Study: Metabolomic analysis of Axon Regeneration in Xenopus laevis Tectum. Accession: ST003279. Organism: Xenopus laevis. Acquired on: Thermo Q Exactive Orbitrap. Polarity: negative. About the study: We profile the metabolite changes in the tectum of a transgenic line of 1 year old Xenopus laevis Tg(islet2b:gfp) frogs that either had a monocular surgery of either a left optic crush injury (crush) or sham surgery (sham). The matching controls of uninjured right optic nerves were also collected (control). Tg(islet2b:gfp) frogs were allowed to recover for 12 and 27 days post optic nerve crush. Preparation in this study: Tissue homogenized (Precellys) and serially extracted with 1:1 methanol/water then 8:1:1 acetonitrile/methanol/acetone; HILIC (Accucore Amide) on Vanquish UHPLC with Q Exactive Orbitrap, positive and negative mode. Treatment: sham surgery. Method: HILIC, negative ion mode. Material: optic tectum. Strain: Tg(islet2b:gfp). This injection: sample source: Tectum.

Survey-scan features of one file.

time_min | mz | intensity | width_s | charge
8.56 | 94.9239 | 7.5e3 | 4 | -
8.56 | 96.9589 | 3.8e3 | 3 | -
8.56 | 137.0082 | 3.4e3 | 7 | -
8.56 | 89.0232 | 3.3e3 | 6 | -
8.56 | 240.9287 | 2.9e3 | 9 | -
8.56 | 247.8903 | 1.5e3 | 13 | -
8.58 | 87.7267 | 1.6e3 | 15 | -
8.59 | 132.8668 | 1.7e4 | 9 | -
8.59 | 134.8639 | 9.5e3 | 13 | -
8.59 | 235.0836 | 4.3e3 | 13 | -
8.59 | 173.0907 | 4.2e3 | 10 | -
8.59 | 228.9027 | 3.7e3 | 14 | -
8.59 | 384.9357 | 3.2e3 | 7 | -
8.59 | 196.9465 | 2.9e3 | 7 | -
8.59 | 256.0496 | 2.4e3 | 12 | -
8.59 | 169.8732 | 2.1e3 | 13 | -
8.59 | 187.8604 | 2.0e3 | 13 | -
8.59 | 154.9179 | 2.0e3 | 13 | -
8.59 | 316.8748 | 2.0e3 | 8 | -
8.59 | 128.8770 | 1.9e3 | 12 | -
8.59 | 789.5667 | 1.9e3 | 10 | -
8.59 | 257.8193 | 1.6e3 | 12 | -
8.59 | 121.9430 | 1.3e3 | 8 | -
8.59 | 146.9650 | 1.2e3 | 13 | -
8.63 | 238.9316 | 7.7e3 | 13 | -
8.63 | 174.9554 | 6.5e3 | 24 | -
8.63 | 180.8990 | 5.7e3 | 7 | -
8.63 | 189.9310 | 5.1e3 | 18 | -
8.63 | 136.8621 | 4.7e3 | 12 | -
8.63 | 257.9191 | 2.7e3 | 10 | -
8.63 | 130.9564 | 1.6e3 | 13 | -
8.63 | 186.8830 | 1.3e3 | 9 | -
8.70 | 80.9736 | 4.2e4 | 3 | -
8.70 | 172.0873 | 3.3e4 | 3 | -
8.70 | 180.9724 | 2.7e4 | 3 | -
8.70 | 208.0643 | 1.9e4 | 4 | -
8.70 | 190.9278 | 1.4e4 | 8 | -
8.70 | 248.9605 | 1.2e4 | 4 | -
8.70 | 94.9239 | 3.6e3 | 6 | -
8.70 | 332.9222 | 2.4e3 | 25 | -
8.70 | 87.7286 | 1.2e3 | 18 | -
8.72 | 82.9529 | 8.4e3 | 6 | -
8.72 | 92.9268 | 4.8e3 | 9 | -
8.72 | 158.9902 | 2.5e3 | 14 | -
8.77 | 105.0181 | 2.1e4 | 6 | -
8.77 | 180.9723 | 1.7e4 | 5 | -
8.77 | 96.9589 | 3.2e3 | 12 | -
8.77 | 84.9499 | 3.0e3 | 12 | -
8.77 | 89.0232 | 2.8e3 | 12 | -
8.77 | 107.9927 | 2.5e3 | 12 | -
8.77 | 94.9893 | 1.6e3 | 8 | -
8.79 | 172.0873 | 3.3e4 | 5 | -
8.79 | 208.0643 | 1.9e4 | 5 | -
8.79 | 170.8701 | 1.6e4 | 16 | -
8.79 | 166.8324 | 5.9e3 | 23 | -
8.79 | 196.9465 | 2.5e3 | 7 | -
8.79 | 87.7303 | 1.7e3 | 18 | -
8.79 | 286.0812 | 1.5e3 | 12 | -
8.80 | 180.9724 | 2.9e4 | 6 | -
8.80 | 190.9279 | 1.7e4 | 4 | -
8.80 | 248.9605 | 1.2e4 | 5 | -
8.80 | 172.8672 | 1.1e4 | 18 | -
8.80 | 158.8459 | 1.0e4 | 16 | -
8.80 | 128.9585 | 9.6e3 | 6 | -
8.80 | 316.9481 | 4.9e3 | 9 | -
8.80 | 204.9437 | 3.4e3 | 18 | -
8.80 | 146.9377 | 3.0e3 | 6 | -
8.80 | 326.9037 | 1.9e3 | 6 | -
8.80 | 87.7312 | 1.8e3 | 16 | -
8.80 | 789.5582 | 1.6e3 | 10 | -
8.82 | 80.9736 | 4.4e4 | 7 | -
8.82 | 258.9160 | 5.5e3 | 6 | -
8.82 | 248.8871 | 3.4e3 | 23 | -
8.82 | 264.9346 | 3.3e3 | 12 | -
8.82 | 126.8800 | 3.0e3 | 6 | -
8.82 | 192.9283 | 2.3e3 | 6 | -
8.82 | 182.8961 | 1.6e3 | 6 | -
8.82 | 174.8643 | 1.5e3 | 6 | -
8.82 | 196.0722 | 1.4e3 | 9 | -
8.82 | 150.9407 | 1.3e3 | 6 | -
8.87 | 158.9778 | 1.7e4 | 5 | -
8.87 | 105.0182 | 6.9e3 | 2 | -
8.87 | 87.7319 | 1.2e3 | 18 | -
8.89 | 789.5739 | 1.1e3 | 17 | -
8.94 | 180.9724 | 1.3e4 | 3 | -
8.94 | 80.9734 | 4.3e3 | 4 | -
8.96 | 172.0873 | 2.3e4 | 3 | -
8.96 | 92.0058 | 1.5e4 | 4 | -
8.96 | 208.0644 | 1.4e4 | 5 | -
8.96 | 158.9778 | 1.2e4 | 4 | -
8.96 | 82.9529 | 9.1e3 | 4 | -
8.96 | 190.9279 | 8.4e3 | 4 | -
8.96 | 226.9658 | 7.6e3 | 8 | -
8.96 | 170.9435 | 6.2e3 | 4 | -
8.96 | 127.0003 | 3.7e3 | 12 | -
8.96 | 189.9310 | 3.5e3 | 12 | -
8.96 | 129.9748 | 1.8e3 | 12 | -
8.96 | 87.7264 | 1.5e3 | 6 | -
8.98 | 248.9606 | 1.5e4 | 5 | -
8.98 | 316.9482 | 7.3e3 | 4 | -
8.98 | 238.9317 | 5.3e3 | 12 | -
8.98 | 332.9222 | 2.6e3 | 12 | -
8.98 | 384.9359 | 2.4e3 | 16 | -
8.98 | 87.7299 | 2.0e3 | 9 | -
9.05 | 180.9724 | 2.8e4 | 4 | -
9.05 | 172.0873 | 2.7e4 | 8 | -
9.05 | 82.9707 | 2.6e4 | 6 | -
9.05 | 158.9778 | 2.1e4 | 4 | -
9.05 | 92.0058 | 1.8e4 | 4 | -
9.05 | 82.9529 | 1.3e4 | 10 | -
9.05 | 248.9606 | 1.1e4 | 8 | -
9.05 | 128.9586 | 8.2e3 | 4 | -
9.05 | 92.9268 | 7.8e3 | 5 | -
9.05 | 119.0339 | 5.2e3 | 4 | -
9.05 | 160.9754 | 3.3e3 | 12 | -
9.05 | 294.9536 | 2.6e3 | 12 | -
9.05 | 194.9882 | 2.3e3 | 12 | -
9.05 | 240.9816 | 2.3e3 | 10 | -
9.05 | 168.8355 | 1.7e3 | 7 | -
9.05 | 210.9314 | 1.3e3 | 10 | -
9.10 | 158.8459 | 8.6e3 | 6 | -
9.10 | 180.8990 | 3.7e3 | 15 | -
9.10 | 204.9437 | 3.0e3 | 6 | -
9.10 | 196.9465 | 2.9e3 | 15 | -
9.10 | 216.9370 | 2.7e3 | 12 | -
9.10 | 113.9879 | 2.6e3 | 16 | -
9.14 | 80.9736 | 3.4e4 | 5 | -
9.14 | 92.0058 | 8.1e3 | 5 | -
9.14 | 316.9482 | 4.7e3 | 12 | -
9.15 | 789.5996 | 1.8e3 | 14 | -
9.21 | 160.8412 | 2.5e4 | 3 | -
9.21 | 87.7325 | 1.9e3 | 12 | -
9.22 | 190.9280 | 4.5e3 | 3 | -
9.24 | 105.0182 | 1.2e4 | 4 | -
9.24 | 208.0644 | 9.2e3 | 5 | -
9.24 | 104.9527 | 3.9e3 | 6 | -
9.31 | 82.9707 | 2.5e4 | 6 | -
9.31 | 180.9724 | 2.2e4 | 4 | -
9.31 | 172.0873 | 2.1e4 | 5 | 1
9.31 | 208.0643 | 1.9e4 | 4 | -
9.31 | 158.9777 | 1.9e4 | 4 | 1
9.31 | 92.0058 | 1.7e4 | 8 | -
9.31 | 190.9279 | 1.1e4 | 5 | -
9.31 | 170.8702 | 1.1e4 | 9 | -
9.31 | 248.9605 | 1.0e4 | 9 | -
9.31 | 132.8669 | 8.8e3 | 5 | -
9.31 | 210.0614 | 6.9e3 | 8 | -
9.31 | 170.9435 | 6.7e3 | 5 | -
9.31 | 172.9936 | 5.9e3 | 7 | -
9.31 | 226.9658 | 5.7e3 | 5 | -
9.31 | 174.9554 | 4.8e3 | 5 | -
9.31 | 421.2271 | 4.8e3 | 10 | -
9.31 | 134.8639 | 4.6e3 | 4 | -
9.31 | 119.0339 | 4.3e3 | 4 | -
9.31 | 127.0002 | 3.8e3 | 9 | -
9.31 | 235.0836 | 3.0e3 | 12 | -
9.31 | 129.9748 | 1.9e3 | 7 | -
9.31 | 87.7334 | 1.2e3 | 12 | -
9.40 | 87.7251 | 1.6e3 | 15 | -
9.48 | 128.9585 | 7.0e3 | 4 | -
9.48 | 102.9555 | 3.6e3 | 6 | -
9.52 | 172.0874 | 3.5e4 | 4 | -
9.52 | 180.9725 | 3.5e4 | 4 | -
9.52 | 208.0644 | 2.7e4 | 5 | -
9.52 | 158.9778 | 2.7e4 | 4 | -
9.52 | 248.9606 | 1.3e4 | 4 | -
9.52 | 226.9659 | 8.1e3 | 5 | -
9.52 | 87.7283 | 2.2e3 | 7 | -
9.52 | 262.9765 | 1.6e3 | 8 | -
9.57 | 87.7269 | 1.5e3 | 15 | -
9.66 | 180.9725 | 3.7e4 | 4 | -
9.66 | 248.9606 | 1.3e4 | 4 | -
9.66 | 993.3404 | 1.2e3 | 8 | -
9.73 | 208.0644 | 3.4e4 | 7 | -
9.73 | 180.9725 | 2.9e4 | 3 | -
9.73 | 248.9606 | 1.4e4 | 3 | -
9.73 | 119.0339 | 7.5e3 | 12 | -
9.73 | 789.5382 | 1.8e3 | 19 | -
9.75 | 158.9778 | 2.6e4 | 4 | -
9.75 | 87.7274 | 1.7e3 | 8 | -
9.89 | 180.9724 | 1.8e4 | 4 | -
9.89 | 248.9605 | 8.5e3 | 4 | -
9.89 | 128.9585 | 6.2e3 | 10 | -
9.92 | 87.7305 | 1.4e3 | 16 | -
9.94 | 789.5717 | 1.5e3 | 16 | -
9.94 | 91.8758 | 1.2e3 | 37 | -
9.97 | 180.9725 | 3.0e4 | 6 | -
9.97 | 174.9555 | 2.8e4 | 5 | -
9.97 | 208.0644 | 2.6e4 | 8 | -
9.97 | 158.9778 | 2.1e4 | 4 | 1
9.97 | 190.9280 | 1.5e4 | 4 | -
9.97 | 248.9606 | 1.3e4 | 5 | -
9.97 | 188.9713 | 1.1e4 | 4 | -
9.97 | 172.8672 | 1.1e4 | 4 | -
9.97 | 421.2270 | 1.0e4 | 4 | -
9.97 | 158.8459 | 9.5e3 | 4 | -
9.97 | 127.0003 | 8.6e3 | 6 | -
9.97 | 242.9436 | 7.8e3 | 6 | -
9.97 | 180.8991 | 7.2e3 | 4 | -
9.97 | 226.9659 | 6.8e3 | 4 | -
9.97 | 134.8650 | 6.0e3 | 4 | -
9.97 | 170.8326 | 4.7e3 | 4 | -
9.97 | 136.8621 | 4.5e3 | 4 | -
9.97 | 172.8296 | 3.5e3 | 6 | -
9.97 | 238.9317 | 3.4e3 | 4 | -
9.97 | 186.8830 | 3.0e3 | 8 | -
9.97 | 129.9748 | 2.9e3 | 4 | -
9.97 | 140.9852 | 2.7e3 | 6 | -
9.97 | 324.9471 | 2.0e3 | 8 | -
9.97 | 212.9789 | 1.4e3 | 7 | -
9.99 | 87.7314 | 1.5e3 | 17 | -
10.01 | 87.7286 | 1.6e3 | 34 | -
10.03 | 80.9736 | 3.1e4 | 6 | -
10.03 | 87.7330 | 1.2e3 | 6 | -
10.10 | 105.0182 | 4.5e4 | 4 | -
10.10 | 180.9725 | 2.7e4 | 4 | -
10.10 | 248.9606 | 9.6e3 | 4 | -
10.13 | 87.7267 | 1.5e3 | 38 | -
10.13 | 344.9794 | 1.2e3 | 10 | -
10.18 | 208.0644 | 4.2e4 | 13 | -
10.18 | 180.9725 | 3.3e4 | 5 | -
10.18 | 132.8669 | 2.3e4 | 10 | -
10.18 | 164.9265 | 1.5e4 | 10 | -
10.18 | 127.0003 | 1.3e4 | 8 | -
10.18 | 172.9935 | 1.2e4 | 13 | -
10.18 | 204.9437 | 1.2e4 | 10 | -
10.18 | 248.9606 | 1.1e4 | 7 | -
10.18 | 102.9555 | 9.4e3 | 9 | -
10.18 | 235.0836 | 7.6e3 | 15 | -
10.18 | 197.8076 | 7.5e3 | 7 | -
10.18 | 232.9146 | 5.3e3 | 10 | -
10.18 | 194.9882 | 5.0e3 | 10 | -
10.18 | 158.9903 | 3.3e3 | 17 | -
10.18 | 265.1482 | 2.7e3 | 19 | -
10.18 | 789.5268 | 1.2e3 | 12 | -
10.18 | 87.7207 | 1.2e3 | 6 | -
10.24 | 242.9435 | 1.9e4 | 12 | -
10.24 | 421.2272 | 1.4e4 | 12 | -
10.24 | 210.0614 | 1.1e4 | 13 | -
10.24 | 119.0339 | 9.4e3 | 8 | -
10.24 | 189.9311 | 6.5e3 | 13 | -
10.24 | 218.0933 | 5.8e3 | 15 | -
10.24 | 316.9481 | 3.7e3 | 23 | -
10.27 | 105.0182 | 4.5e4 | 7 | -
10.27 | 87.7298 | 1.8e3 | 5 | -
10.32 | 87.7272 | 1.3e3 | 62 | -
10.36 | 789.5413 | 2.1e3 | 31 | -
10.39 | 87.7265 | 1.7e3 | 26 | -
10.43 | 80.9735 | 7.1e3 | 6 | -
10.44 | 87.7282 | 1.3e3 | 12 | -
10.46 | 82.9707 | 3.5e4 | 6 | -
10.46 | 172.0874 | 3.4e4 | 5 | -
10.46 | 208.0644 | 2.9e4 | 6 | -
10.46 | 102.9557 | 2.3e4 | 7 | -
10.46 | 188.9713 | 2.2e4 | 6 | -
10.46 | 180.9725 | 2.0e4 | 4 | -
10.46 | 119.0339 | 1.4e4 | 8 | -
10.46 | 82.9529 | 1.3e4 | 6 | -
10.46 | 421.2272 | 1.3e4 | 6 | -
10.46 | 127.0003 | 7.7e3 | 5 | -
10.46 | 248.9606 | 7.4e3 | 4 | -
10.46 | 218.0933 | 6.9e3 | 8 | -
10.46 | 256.9594 | 6.1e3 | 5 | -
10.46 | 158.9903 | 2.4e3 | 14 | -
10.46 | 87.7273 | 1.7e3 | 17 | -
10.48 | 87.7298 | 1.9e3 | 10 | -
10.51 | 789.5627 | 1.3e3 | 14 | -
10.57 | 188.9712 | 3.1e4 | 7 | -
10.57 | 208.0644 | 2.4e4 | 7 | -
10.57 | 180.9725 | 2.1e4 | 4 | -
10.57 | 242.9435 | 1.8e4 | 8 | -
10.57 | 248.9605 | 1.2e4 | 4 | -
10.57 | 128.9586 | 1.2e4 | 4 | -
10.57 | 421.2271 | 1.1e4 | 7 | -
10.57 | 316.9481 | 4.9e3 | 4 | -
10.57 | 262.9763 | 2.4e3 | 3 | -
10.57 | 87.7302 | 1.6e3 | 20 | -
10.72 | 172.0874 | 4.2e4 | 5 | -
10.72 | 208.0644 | 3.1e4 | 8 | -
10.72 | 119.0339 | 1.9e4 | 5 | -
10.72 | 127.0003 | 1.2e4 | 7 | -
10.72 | 248.9606 | 9.6e3 | 6 | -
10.72 | 789.5213 | 1.6e3 | 13 | -
10.72 | 87.7242 | 1.5e3 | 25 | -
10.85 | 105.0182 | 3.8e4 | 6 | -
10.85 | 132.8669 | 1.8e4 | 6 | -
10.90 | 208.0644 | 3.5e4 | 6 | -
10.90 | 180.9725 | 2.3e4 | 3 | -
10.90 | 242.9436 | 2.3e4 | 8 | -
10.90 | 421.2272 | 1.5e4 | 8 | -
10.90 | 248.9606 | 7.7e3 | 5 | -
10.90 | 316.9483 | 2.8e3 | 5 | -
10.90 | 158.9901 | 2.8e3 | 7 | -
10.90 | 330.9640 | 2.0e3 | 6 | -
10.97 | 87.7217 | 1.9e3 | 14 | -
10.99 | 789.4942 | 2.0e3 | 7 | -
11.04 | 172.0874 | 3.2e4 | 5 | -
11.04 | 180.9725 | 1.3e4 | 4 | -
11.12 | 188.9713 | 3.3e4 | 6 | -
11.12 | 132.8669 | 1.7e4 | 10 | -
11.12 | 128.9586 | 1.0e4 | 9 | -
11.12 | 158.9778 | 7.2e3 | 14 | -
11.12 | 238.9317 | 2.9e3 | 7 | -
11.12 | 789.5085 | 1.6e3 | 5 | -
11.12 | 212.9789 | 1.3e3 | 20 | -
11.12 | 87.7243 | 1.2e3 | 14 | -
11.16 | 180.9725 | 2.4e4 | 6 | -
11.16 | 421.2271 | 1.3e4 | 7 | -
11.16 | 127.0003 | 1.2e4 | 6 | -
11.16 | 119.0339 | 1.1e4 | 4 | -
11.16 | 105.0182 | 1.0e4 | 5 | -
11.16 | 248.9606 | 9.2e3 | 5 | -
11.19 | 87.7236 | 1.6e3 | 25 | -
11.19 | 789.5250 | 1.2e3 | 7 | -
11.19 | 87.7251 | 1.2e3 | 16 | -
11.26 | 80.9736 | 1.6e4 | 5 | -
11.26 | 160.8413 | 1.1e4 | 4 | -
11.32 | 127.0002 | 1.4e4 | 10 | -
11.32 | 248.9606 | 1.3e4 | 4 | -
11.32 | 128.9585 | 9.8e3 | 8 | -
11.32 | 316.9482 | 4.7e3 | 8 | -
11.32 | 262.9765 | 4.6e3 | 8 | -
11.32 | 264.9348 | 3.2e3 | 10 | -
11.35 | 164.8354 | 4.5e4 | 4 | -
11.35 | 208.0644 | 2.9e4 | 8 | -
11.35 | 188.9713 | 2.6e4 | 8 | -
11.35 | 119.0339 | 1.7e4 | 8 | -
11.35 | 242.9436 | 1.6e4 | 5 | -
11.35 | 208.9343 | 1.4e4 | 5 | -
11.35 | 170.8702 | 1.3e4 | 10 | -
11.35 | 190.9280 | 1.2e4 | 7 | -
11.35 | 158.8460 | 1.0e4 | 7 | -
11.35 | 210.0615 | 9.4e3 | 8 | -
11.35 | 210.9314 | 6.8e3 | 10 | -
11.35 | 235.0837 | 6.4e3 | 9 | -
11.35 | 170.9436 | 6.2e3 | 10 | -
11.35 | 129.9748 | 3.2e3 | 10 | -
11.37 | 199.8045 | 8.8e3 | 3 | -
11.39 | 82.9707 | 2.5e4 | 6 | -
11.39 | 102.9557 | 1.6e4 | 4 | -
11.39 | 82.9529 | 1.4e4 | 4 | -
11.39 | 105.9593 | 6.4e3 | 9 | -
11.39 | 218.0933 | 6.0e3 | 12 | -
11.39 | 84.9499 | 4.5e3 | 4 | -
11.39 | 344.9796 | 1.4e3 | 9 | -
11.42 | 87.7267 | 1.4e3 | 26 | -
11.44 | 87.7300 | 1.4e3 | 15 | -
11.51 | 82.9529 | 7.4e3 | 7 | -
11.58 | 180.9724 | 2.0e4 | 4 | -
11.58 | 134.8639 | 1.3e4 | 4 | -
11.58 | 127.0003 | 1.3e4 | 5 | -
11.58 | 316.9482 | 3.4e3 | 15 | -
11.60 | 82.9529 | 2.6e4 | 4 | -
11.60 | 153.8678 | 1.5e3 | 14 | -
11.60 | 789.5316 | 1.4e3 | 20 | -
11.60 | 87.7279 | 1.1e3 | 26 | -
11.61 | 80.9736 | 3.4e4 | 5 | -
11.61 | 119.0339 | 1.8e4 | 8 | -
11.61 | 82.9706 | 1.1e4 | 6 | -
11.61 | 421.2273 | 7.4e3 | 8 | -
11.65 | 84.9499 | 2.3e4 | 4 | -
11.65 | 92.0058 | 2.1e4 | 4 | -
11.65 | 107.9927 | 8.4e3 | 5 | -
11.65 | 158.9903 | 6.5e3 | 7 | -
11.65 | 94.9239 | 5.7e3 | 7 | -
11.65 | 137.0082 | 3.8e3 | 7 | -
11.65 | 87.7226 | 1.6e3 | 13 | -
11.70 | 134.8640 | 4.5e4 | 4 | -
11.70 | 174.9555 | 3.9e4 | 13 | -
11.70 | 134.8651 | 2.6e4 | 6 | -
11.70 | 180.9725 | 2.3e4 | 4 | -
11.70 | 235.0836 | 2.2e4 | 4 | -
11.70 | 159.8444 | 1.7e4 | 7 | -
11.70 | 218.0933 | 1.7e4 | 4 | -
11.70 | 128.9586 | 1.6e4 | 4 | -
11.70 | 257.8194 | 1.6e4 | 5 | -
11.70 | 255.8223 | 1.5e4 | 4 | -
11.70 | 127.0003 | 1.5e4 | 4 | -
11.70 | 258.0468 | 1.0e4 | 4 | -
11.70 | 170.9436 | 8.4e3 | 9 | -
11.70 | 204.9438 | 8.4e3 | 7 | -
11.70 | 248.9606 | 8.0e3 | 4 | -
11.70 | 105.9593 | 6.4e3 | 10 | -
11.70 | 221.8523 | 5.7e3 | 6 | -
11.70 | 135.9701 | 5.7e3 | 6 | -
11.70 | 219.8552 | 5.5e3 | 5 | -
11.70 | 193.8151 | 5.5e3 | 4 | -
11.70 | 189.9311 | 4.5e3 | 9 | -
11.70 | 257.0531 | 4.4e3 | 5 | -
11.70 | 381.1605 | 3.6e3 | 4 | -
11.70 | 207.8364 | 3.5e3 | 6 | -
11.70 | 167.9311 | 3.3e3 | 7 | -
11.70 | 214.1347 | 3.2e3 | 7 | -
11.70 | 200.1189 | 2.7e3 | 6 | -
11.70 | 150.8861 | 2.7e3 | 7 | -
11.70 | 87.7185 | 1.4e3 | 13 | -
11.70 | 87.7194 | 1.4e3 | 14 | -
11.72 | 87.7199 | 1.9e3 | 17 | -
11.77 | 789.4776 | 1.9e3 | 18 | -
11.81 | 82.9529 | 4.2e4 | 7 | -
